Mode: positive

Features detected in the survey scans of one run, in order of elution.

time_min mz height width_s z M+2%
15.79 512.521 9.3e1 35 - -
15.79 662.664 6.4e1 19 - -
15.79 425.378 5.6e1 5 - -
15.79 541.446 5.6e1 6 - -
15.79 433.349 5.4e1 5 - -
15.79 460.376 4.6e1 9 - -
15.79 286.909 3.3e1 10 - -
15.80 594.589 1.0e2 5 - -
15.80 423.356 9.3e1 9 - -
15.80 615.507 9.3e1 5 - -
15.80 568.582 8.3e1 24 - -
15.80 380.329 7.7e1 16 - -
15.80 469.363 6.8e1 6 - -
15.80 635.619 6.5e1 4 - -
15.80 654.585 6.2e1 10 - -
15.80 394.351 5.2e1 36 - -
15.80 471.373 5.1e1 5 - -
15.80 500.511 3.6e1 3 - -
15.80 472.382 3.3e1 4 - -
15.81 526.534 1.1e2 6 - -
15.81 558.496 1.0e2 4 - -
15.81 589.539 8.5e1 5 - -
15.81 357.268 7.8e1 5 - -
15.81 284.912 6.0e1 16 - -
15.81 412.388 4.5e1 4 - -
15.81 715.209 3.7e1 8 - -
15.81 551.525 9.9e1 6 - -
15.81 634.625 9.4e1 6 - -
15.81 533.477 9.3e1 11 - -
15.81 391.290 7.2e1 9 - -
15.81 650.662 7.1e1 9 - -
15.81 605.567 6.7e1 4 - -
15.81 429.323 5.7e1 5 - -
15.81 595.602 5.3e1 4 - -
15.81 699.565 4.7e1 6 - -
15.81 539.435 3.7e1 4 - -
15.81 322.301 3.5e1 10 - -
15.82 610.619 8.9e1 4 - -
15.82 577.546 8.3e1 3 - -
15.82 746.580 7.9e1 5 - -
15.82 646.627 7.7e1 7 - -
15.82 451.397 7.2e1 6 - -
15.82 407.340 5.4e1 5 - -
15.82 700.571 5.1e1 3 - -
15.82 353.290 3.8e1 11 - -
15.82 458.366 3.5e1 7 - -
15.82 598.630 3.4e1 4 - -
15.83 532.484 1.1e2 8 - -
15.83 507.465 1.1e2 20 - -
15.83 511.499 9.0e1 8 - -
15.83 463.395 7.9e1 12 - -
15.83 630.593 7.3e1 4 - -
15.83 443.342 7.0e1 11 - -
15.83 581.578 6.9e1 9 - -
15.83 515.428 6.8e1 14 - -
15.83 567.562 6.3e1 4 - -
15.83 456.451 5.5e1 6 - -
15.83 448.384 5.3e1 10 - -
15.83 457.354 4.9e1 23 - -
15.83 610.528 4.7e1 5 - -
15.83 420.352 4.6e1 8 - -
15.83 352.307 4.2e1 4 - -
15.83 402.303 3.7e1 8 - -
15.83 431.334 3.5e1 4 - -
15.83 453.796 3.1e1 5 - -
15.84 537.513 1.0e2 3 - -
15.84 622.623 9.5e1 5 - -
15.84 612.535 9.0e1 4 - -
15.84 545.474 8.2e1 5 - -
15.84 473.369 7.3e1 11 - -
15.84 463.404 7.1e1 5 - -
15.84 476.414 6.9e1 11 - -
15.84 599.517 6.9e1 3 - -
15.84 149.026 6.4e1 28 - -
15.84 415.308 6.0e1 14 - -
15.84 291.252 5.4e1 4 - -
15.84 407.331 5.1e1 8 - -
15.84 511.387 5.1e1 6 - -
15.84 351.272 3.5e1 9 - -
15.84 704.557 3.4e1 5 - -
15.84 536.176 2.8e1 5 - -
15.85 487.390 9.4e1 11 - -
15.85 397.215 8.9e1 5 - -
15.85 357.261 8.3e1 6 - -
15.85 467.427 7.3e1 10 - -
15.85 692.638 7.1e1 4 - -
15.85 684.602 7.0e1 6 - -
15.85 396.222 4.9e1 9 - -
15.86 549.518 1.1e2 30 - -
15.86 410.931 9.5e1 6 - -
15.86 470.466 7.3e1 12 - -
15.86 495.469 7.2e1 4 - -
15.86 393.224 6.0e1 7 - -
15.86 439.393 5.9e1 8 - -
15.86 341.281 3.5e1 5 - -
15.86 391.296 9.2e1 3 - -
15.86 410.924 8.9e1 7 - -
15.86 436.379 7.8e1 4 - -
15.86 491.427 7.8e1 5 - -
15.86 593.577 7.4e1 14 - -
